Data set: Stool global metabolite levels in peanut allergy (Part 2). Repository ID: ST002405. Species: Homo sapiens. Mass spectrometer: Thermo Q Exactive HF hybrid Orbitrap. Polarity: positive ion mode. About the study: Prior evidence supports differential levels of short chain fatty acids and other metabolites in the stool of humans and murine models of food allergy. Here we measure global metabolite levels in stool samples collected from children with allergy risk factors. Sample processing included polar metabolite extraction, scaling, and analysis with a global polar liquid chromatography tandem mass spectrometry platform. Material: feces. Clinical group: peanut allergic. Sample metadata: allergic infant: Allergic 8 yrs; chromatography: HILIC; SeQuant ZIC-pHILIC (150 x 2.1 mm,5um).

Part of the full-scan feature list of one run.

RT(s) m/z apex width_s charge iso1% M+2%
1044 183.1133 1.6e5 22 1 7 -
1046 269.1507 1.1e5 28 - - -
1047 70.0659 3.1e5 5 - - -
1048 133.1254 1.7e5 4 - - -
1049 133.0704 1.5e5 5 - - -
1049 209.1291 1.4e5 6 - - -
1049 188.1763 1.3e5 26 - - -
1049 224.1402 1.3e5 24 - - -
1049 269.1482 1.1e5 31 1 23 -
1052 133.0694 2.3e5 10 - - -
1052 133.1246 1.8e5 11 3 12 -
1053 70.0660 4.4e5 14 - - -
1054 177.0614 5.2e5 24 - - -
1054 213.1239 1.9e5 9 1 10 -
1056 134.0947 2.3e5 19 - - -
1056 298.1774 1.1e5 21 1 16 -
1058 117.0744 5.0e5 23 - - -
1058 357.2256 2.4e5 16 1 14 -
1059 133.0708 1.3e5 6 - - -
1059 234.0776 1.2e5 21 - - -
1059 86.0970 1.1e5 14 - - -
1061 133.0699 2.1e5 6 - - -
1061 195.1132 1.9e5 15 1 10 -
1062 357.2227 2.2e5 21 - - -
1066 289.1510 3.5e5 41 - - -
1066 195.1134 1.5e5 13 1 13 -
1067 353.2164 1.1e5 19 1 19 -
1068 86.0971 1.4e5 9 - - -
1072 327.2010 1.1e5 22 - - -
1075 87.0923 1.7e5 24 - - -
1076 289.1514 2.3e5 17 - - -
1077 277.1395 2.2e5 22 1 10 -
1077 344.1801 1.8e5 19 1 16 -
1077 70.0659 1.6e5 14 - - -
1078 147.1132 1.2e5 24 - - -
1080 344.1831 1.8e5 18 1 16 -
1080 137.9842 1.7e5 27 - - -
1080 145.1340 1.2e5 22 - - -
1081 86.0971 1.6e5 13 - - -
1082 146.9807 2.5e5 111 - - -
